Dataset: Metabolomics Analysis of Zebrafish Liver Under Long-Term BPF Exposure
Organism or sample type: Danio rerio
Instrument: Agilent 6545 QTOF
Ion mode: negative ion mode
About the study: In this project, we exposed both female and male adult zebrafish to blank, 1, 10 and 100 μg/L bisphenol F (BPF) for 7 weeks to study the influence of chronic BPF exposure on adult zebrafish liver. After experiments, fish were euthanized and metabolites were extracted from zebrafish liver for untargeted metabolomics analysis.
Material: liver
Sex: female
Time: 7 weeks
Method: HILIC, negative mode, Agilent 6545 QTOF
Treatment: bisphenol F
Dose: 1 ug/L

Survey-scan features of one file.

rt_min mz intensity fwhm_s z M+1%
1.25 628.3 1.2e4 4 1 25
1.25 129.1 4.6e3 4 - -
1.25 524.3 3.2e3 5 1 29
1.25 480.3 2.7e3 5 - -
1.25 352.3 7.7e2 17 - -
1.25 339.2 4.8e2 21 - -
1.27 556.3 1.7e5 4 1 19
1.27 582.3 2.6e4 4 1 20
1.27 584.4 1.4e4 5 1 20
1.27 547.3 1.2e4 4 1 23
1.27 540.3 9.0e3 4 - -
1.27 580.3 8.2e3 4 - -
1.27 409.2 3.4e3 4 - -
1.27 452.3 3.4e3 4 - -
1.27 602.3 1.9e3 4 - -
1.27 478.3 1.8e3 4 - -
1.27 237.1 1.8e3 5 - -
1.27 566.3 1.6e3 4 - -
1.27 570.3 1.4e3 4 - -
1.27 121.0 5.5e2 35 - -
1.29 514.3 6.8e4 4 - -
1.29 91.0 1.2e4 44 - -
1.29 103.0 4.7e3 5 - -
1.29 242.1 3.5e3 4 - -
1.29 115.1 1.8e3 3 - -
1.29 238.1 1.7e3 4 - -
1.29 101.1 8.6e2 5 - -
1.29 75.0 7.3e2 4 - -
1.30 228.0 2.2e3 4 - -
1.30 125.9 7.0e2 24 - -
1.32 140.1 4.6e2 8 - -
1.34 184.1 5.6e2 6 - -
1.34 215.0 4.6e2 12 - -
1.35 705.3 3.9e3 10 1 32
1.35 84.0 2.3e3 16 - -
1.35 123.9 8.5e2 26 - -
1.35 169.1 5.4e2 15 - -
1.39 105.9 6.1e2 29 - -
1.47 560.9 8.8e2 20 - -
1.52 337.9 5.1e3 37 - -
1.52 339.9 1.9e3 36 - -
1.59 157.1 4.9e2 34 - -
1.60 194.9 6.3e2 11 - -
1.64 143.1 5.2e2 42 - -
1.67 101.0 6.4e2 16 - -
1.67 136.0 6.3e2 11 - -
1.67 258.9 5.0e2 10 - -
1.69 261.0 6.2e2 8 - -
1.69 339.2 5.1e2 15 - -
1.69 840.5 4.7e2 19 - -
1.69 827.2 4.7e2 25 - -
1.70 166.1 5.3e3 13 - -
1.70 867.6 1.3e3 15 - -
1.70 820.6 1.2e3 11 1 42
1.70 325.2 8.9e2 31 - -
1.70 213.1 6.1e2 8 - -
1.74 553.3 1.4e3 11 - -
1.74 203.9 6.4e2 12 - -
1.74 293.2 5.9e2 29 - -
1.75 742.4 2.3e3 12 1 36
1.75 205.9 6.3e2 13 - -
1.77 531.3 5.0e5 8 1 24
1.77 114.9 5.8e3 13 - -
1.77 116.9 3.1e3 13 - -
1.78 249.0 9.7e4 18 1 1
1.78 498.3 2.0e3 7 1 28
1.78 529.3 2.0e3 10 1 33
1.78 113.0 1.7e3 14 - -
1.78 311.2 1.1e3 20 - -
1.78 97.0 6.7e2 73 - -
1.78 297.2 5.3e2 73 - -
1.80 242.0 4.1e3 6 - -
1.80 183.0 1.1e3 16 - -
1.80 167.1 4.3e2 11 - -
1.82 228.0 1.1e4 4 - -
1.82 237.1 3.6e3 5 1 19
1.82 238.1 2.9e3 4 1 17
1.82 87.0 1.3e3 6 - -
1.82 115.0 1.1e3 4 - -
1.82 114.0 6.2e2 6 - -
1.83 556.3 6.9e4 4 1 18
1.83 547.3 5.4e4 4 1 20
1.83 582.3 5.3e3 3 - -
1.83 540.3 4.4e3 4 - -
1.83 452.3 3.7e3 3 - -
1.83 584.4 2.6e3 4 - -
1.83 545.3 2.5e3 4 1 24
1.83 129.0 2.3e3 3 - -
1.83 296.1 7.9e2 3 - -
1.83 99.0 6.5e2 7 - -
1.85 514.3 2.7e5 4 1 21
1.85 121.0 1.9e4 4 - -
1.85 117.1 3.5e3 3 - -
1.85 101.1 2.3e3 4 - -
1.85 617.3 2.2e3 4 - -
1.85 316.3 2.2e3 4 - -
1.85 248.1 1.2e3 4 - -
1.85 115.1 7.8e2 29 - -
1.85 581.3 7.8e2 4 - -
1.85 85.0 5.7e2 5 - -
1.85 125.9 4.4e2 23 - -
1.87 91.0 9.9e3 123 - -
1.87 134.0 1.4e3 10 - -
1.88 224.1 2.7e3 5 - -
1.88 89.0 6.2e2 17 - -
1.90 210.0 6.0e2 6 - -
1.93 556.4 1.3e3 8 - -
1.95 157.1 5.8e2 9 - -
1.97 280.1 1.8e3 9 1 25
1.97 77.0 8.1e2 141 - -
1.98 215.0 1.2e3 8 - -
1.98 465.3 8.4e2 11 - -
2.05 498.3 2.3e3 9 1 31
2.05 180.0 4.9e2 9 - -
2.07 234.1 6.2e3 12 1 11
2.07 177.0 1.2e3 11 - -
2.07 408.0 9.5e2 13 - -
2.07 672.3 4.9e2 8 - -
2.08 145.0 6.2e3 10 1 7
2.10 127.0 8.1e2 10 - -
2.12 231.6 3.0e3 13 - -
2.12 87.0 5.8e2 31 - -
2.13 232.1 7.2e2 12 - -
2.15 92.0 5.7e2 127 - -
2.15 143.1 5.6e2 35 - -
2.17 111.0 1.3e3 9 - -
2.20 83.0 1.1e3 15 - -
2.20 224.1 5.2e2 11 - -
2.22 161.0 5.1e2 15 - -
2.23 111.0 1.6e3 8 - -
2.23 267.0 9.4e2 10 - -
2.23 325.2 6.6e2 45 - -
2.23 157.1 5.4e2 12 - -
2.27 210.0 1.8e3 10 - -
2.27 330.1 1.1e3 13 - -
2.27 115.1 6.6e2 10 - -
2.30 539.3 4.5e2 16 - -
2.32 103.0 3.2e3 11 - -
2.32 185.0 1.8e3 11 - -
2.32 85.0 6.6e2 11 - -
2.33 224.5 9.6e2 14 - -
2.33 269.0 4.4e2 5 - -
2.35 208.9 5.0e2 39 - -
2.35 154.9 4.8e2 38 - -
2.35 73.0 4.7e2 6 - -
2.37 100.0 5.3e2 10 - -
2.40 87.0 6.4e2 13 - -
2.41 173.0 2.5e3 41 1 11
2.41 115.1 6.7e2 5 - -
2.43 336.9 8.4e2 41 - -
2.43 258.9 4.9e2 121 - -
2.46 537.2 5.2e2 13 - -
2.46 101.1 4.6e2 25 - -
2.53 195.0 9.2e2 10 - -
2.58 126.9 5.0e2 8 - -
2.58 143.1 4.7e2 12 - -
2.60 273.1 4.8e2 10 - -
2.63 236.0 1.5e3 13 - -
2.71 157.1 6.0e2 32 - -
2.73 178.0 9.7e2 17 - -
2.75 115.1 6.5e2 27 - -
2.76 357.1 6.7e3 15 1 18
2.78 188.1 5.3e2 11 - -
2.80 187.0 6.9e2 14 - -
2.80 143.1 5.5e2 7 - -
2.83 134.0 4.0e3 13 - -
2.83 266.1 6.0e2 11 - -
2.83 149.0 6.0e2 12 - -
2.85 117.0 2.0e3 16 - -
2.85 89.0 1.3e3 8 - -
2.86 221.0 3.3e3 14 - -
2.88 395.0 6.2e2 15 - -
2.88 144.0 4.5e2 17 - -
2.91 89.0 1.4e3 5 - -
2.93 263.0 2.6e3 15 - -
2.93 143.1 5.0e2 19 - -
2.95 166.0 6.6e3 13 1 6
2.95 91.0 1.4e3 11 - -
2.95 101.0 4.6e2 13 - -
2.95 71.0 4.5e2 16 - -
2.98 343.1 2.0e3 16 - -
2.98 157.1 5.7e2 73 - -
3.04 196.0 3.1e3 4 - -
3.11 384.0 4.3e2 16 - -
3.13 210.0 9.5e3 16 1 7
3.13 89.0 2.1e3 12 - -
3.14 196.0 5.5e3 6 - -
3.14 237.1 6.2e2 33 - -
3.16 243.1 4.7e2 11 - -
3.18 111.0 2.3e3 11 - -
3.18 87.0 5.0e2 18 - -
3.19 103.0 6.2e2 19 - -
3.21 143.1 5.2e2 33 - -
3.21 197.0 4.9e2 16 - -
3.23 272.9 4.4e2 107 - -
3.26 237.1 6.7e2 63 - -
3.28 171.0 7.0e2 72 - -
3.29 95.0 1.3e4 159 - -
3.29 173.0 1.9e3 72 - -
3.33 89.0 7.4e3 20 - -
3.33 194.9 1.5e3 78 - -
3.34 218.1 6.1e3 19 1 12
3.34 392.1 1.1e3 18 - -
3.39 389.1 7.1e2 22 - -
3.39 135.0 6.4e2 13 - -
3.43 177.0 2.1e3 19 - -
3.44 159.0 4.4e2 17 - -
3.48 127.0 8.3e2 18 - -
3.48 351.0 5.7e2 18 - -
3.49 169.0 5.8e3 18 - -
3.49 145.0 1.8e3 20 - -
3.49 160.1 1.5e3 25 - -
3.53 115.1 7.5e2 65 - -
3.54 73.0 1.1e3 20 - -
3.56 166.1 2.9e3 133 - -
3.69 152.0 3.1e4 23 1 4
3.69 326.0 1.1e3 18 - -
3.69 143.1 4.7e2 17 - -
3.79 344.0 1.6e3 14 - -
3.81 99.0 1.5e3 17 - -
3.81 111.0 6.6e2 17 - -
3.82 129.0 2.1e3 18 - -
3.82 227.0 1.6e3 18 - -
3.84 173.0 1.7e3 16 - -
3.86 338.0 5.6e2 10 - -
3.87 113.0 8.6e2 18 - -
3.87 229.0 6.1e2 17 - -
3.87 85.0 5.2e2 8 - -
3.89 356.1 6.0e2 8 - -
3.91 164.1 2.9e3 15 1 12
3.92 254.0 6.1e2 14 - -
3.92 147.0 4.6e2 45 - -
3.97 149.0 8.8e2 31 - -
3.99 283.3 8.6e2 97 - -
4.01 169.1 1.3e3 18 - -
4.02 880.5 5.6e2 8 - -
4.06 178.1 2.9e4 10 1 5
4.06 116.1 1.1e4 10 1 6
4.06 134.1 1.1e3 8 - -
4.07 162.1 3.3e3 10 1 9
4.07 123.9 4.8e2 36 - -
4.14 130.1 8.3e3 10 1 8
4.14 267.1 5.5e3 9 1 13
4.14 384.2 6.6e2 8 - -
4.16 135.0 4.1e3 10 - -
4.17 264.1 1.1e3 11 - -
4.17 204.1 7.2e2 10 - -
4.19 160.1 1.9e3 11 - -
4.19 202.1 1.3e3 11 - -
4.19 144.1 8.9e2 9 - -
4.19 242.1 6.6e2 10 - -
4.19 188.1 4.8e2 9 - -
4.21 158.1 1.7e3 11 - -
4.26 320.1 7.7e2 15 - -
4.31 446.1 4.9e2 9 - -
4.32 317.0 2.4e3 24 - -
4.32 126.0 1.9e3 9 - -
4.34 346.1 4.6e2 16 - -
4.40 336.1 5.2e2 19 - -
4.42 301.0 6.9e2 20 - -
4.44 299.0 5.8e3 21 - -
4.45 376.9 9.2e2 20 - -
4.50 91.0 2.3e3 17 - -
4.50 300.0 7.8e2 21 - -
4.50 315.0 5.2e2 18 - -
4.50 325.0 4.8e2 19 - -
4.54 80.0 2.0e3 24 - -
4.55 125.0 1.3e5 23 1 2
4.55 128.0 8.7e3 6 1 5
4.55 448.1 8.0e2 4 - -
4.55 251.0 4.8e2 14 - -
4.57 315.0 5.4e3 6 1 10
4.57 196.1 9.8e2 7 - -
4.57 277.0 4.4e2 6 - -
4.59 138.0 7.0e2 6 - -
4.59 144.0 6.4e2 6 - -
4.60 189.0 1.1e4 6 1 8
4.60 146.0 1.7e3 8 - -
4.60 203.0 4.8e2 5 - -
4.62 179.1 5.2e3 6 - -
4.62 129.0 9.6e2 10 - -
4.62 151.0 5.7e2 7 - -
4.62 218.0 4.9e2 5 - -
4.64 203.1 1.5e3 8 - -
4.64 187.1 1.1e3 7 - -
4.64 148.0 9.8e2 7 - -
4.64 322.0 4.5e2 8 - -
4.70 254.9 4.2e3 9 - -
4.72 80.9 1.1e4 8 - -
4.72 78.9 9.6e3 8 - -
4.72 252.9 4.3e3 9 1 9
4.72 202.1 1.9e3 10 - -
4.72 142.9 1.1e3 8 - -
4.72 169.9 4.4e2 5 - -
4.74 270.9 3.5e3 9 - -
4.74 272.9 3.0e3 7 - -
4.74 140.9 1.3e3 7 - -
4.74 330.9 7.8e2 9 - -
4.74 332.9 7.6e2 9 - -
4.75 255.9 4.6e2 7 - -
4.75 143.1 4.4e2 27 - -
4.82 366.1 7.1e2 8 - -
4.82 168.0 5.0e2 6 - -
4.84 173.0 3.8e3 8 1 13
4.84 153.0 5.0e2 4 - -
4.85 116.9 9.1e2 11 - -
4.85 171.0 8.9e2 11 - -
4.85 154.9 7.3e2 8 - -
4.85 236.1 6.1e2 5 - -
4.87 375.1 6.7e2 7 - -
4.89 171.1 9.5e2 4 - -
4.89 105.0 5.9e2 6 - -
4.92 123.9 7.4e2 19 - -
4.92 286.9 7.1e2 17 - -
4.94 208.9 5.4e3 16 1 13
4.94 116.1 3.7e3 8 - -
4.95 346.9 5.8e2 15 - -
4.97 175.1 1.8e3 7 - -
4.97 246.1 8.8e2 10 - -
4.97 245.1 7.0e2 7 - -
4.98 97.0 1.4e4 8 - -
4.98 227.0 6.1e3 15 1 8
4.98 99.0 4.9e3 8 - -
4.98 173.0 4.4e3 5 - -
4.98 114.1 3.8e3 8 - -
4.98 195.8 1.5e3 7 - -
4.98 199.8 1.0e3 7 - -
4.98 134.9 9.4e2 9 - -
4.98 134.9 7.1e2 9 - -
4.98 140.1 4.4e2 67 - -
5.00 210.9 2.4e3 16 - -
5.00 229.0 2.1e3 16 - -
5.00 197.8 1.5e3 7 - -
5.00 212.0 8.5e2 7 - -
5.00 212.0 8.0e2 9 - -
5.00 132.9 7.8e2 9 - -
5.00 131.0 5.2e2 11 - -
5.00 226.0 4.6e2 13 - -
5.02 138.0 1.1e3 4 - -
5.02 215.1 5.6e2 30 - -
5.03 179.1 2.3e3 11 - -
5.03 282.1 8.8e2 9 - -
5.05 149.0 1.3e3 9 - -
5.05 215.0 5.2e2 21 - -
5.05 115.1 5.0e2 19 - -
5.05 348.9 4.7e2 15 - -
5.08 125.9 6.1e2 18 - -
5.08 292.1 4.8e2 17 - -
5.12 138.0 1.6e3 6 - -
5.13 135.0 3.3e3 9 - -
5.15 191.0 3.4e3 16 - -
5.15 129.0 2.3e3 16 - -
5.17 220.1 5.6e2 12 - -
5.17 101.0 5.3e2 108 - -
5.17 336.9 4.5e2 24 - -
5.18 173.0 7.4e3 26 1 7
5.18 194.9 1.6e3 37 - -
5.20 77.0 7.9e2 65 - -
5.20 171.0 7.2e2 47 - -
5.22 337.9 1.4e3 94 - -
5.22 232.9 8.8e2 24 - -
5.23 310.1 7.6e2 7 - -
5.23 132.0 7.3e2 9 - -
5.23 184.1 6.2e2 73 - -
5.25 154.9 9.4e2 26 - -
5.25 88.0 7.1e2 8 - -
5.25 131.0 5.7e2 6 - -
5.27 245.1 5.1e2 5 - -
5.27 169.1 5.1e2 27 - -
5.27 305.0 4.4e2 8 - -
5.28 95.0 1.3e4 106 - -
5.30 212.1 4.5e2 9 - -
5.30 237.1 4.5e2 28 - -
5.32 173.0 4.6e3 26 - -
5.35 180.1 1.6e3 8 - -
5.35 354.0 7.3e2 8 - -
5.37 165.0 1.0e4 9 - -
5.37 116.9 1.1e3 56 - -
5.38 222.1 6.8e2 8 - -
5.42 145.0 6.6e2 15 - -
5.45 309.0 1.6e3 8 - -
5.45 239.0 8.5e2 9 - -
5.45 335.0 6.9e2 7 - -
5.45 339.9 5.8e2 96 - -
5.47 135.0 3.0e4 8 1 4
5.47 327.1 1.3e3 8 - -
5.48 127.1 1.9e3 7 - -
5.48 191.1 6.0e2 8 - -
5.48 301.0 5.5e2 5 - -
5.50 209.0 5.8e2 31 - -
5.53 167.0 3.8e3 7 1 14
5.53 102.1 8.5e2 17 - -
5.53 115.1 4.6e2 26 - -
5.53 185.0 4.3e2 7 - -
5.57 154.0 7.8e2 10 - -
5.57 377.0 5.0e2 14 - -
5.60 395.1 2.9e3 17 - -
5.61 385.0 6.6e2 13 - -
5.61 283.3 6.3e2 26 - -
5.63 414.1 2.7e3 8 - -
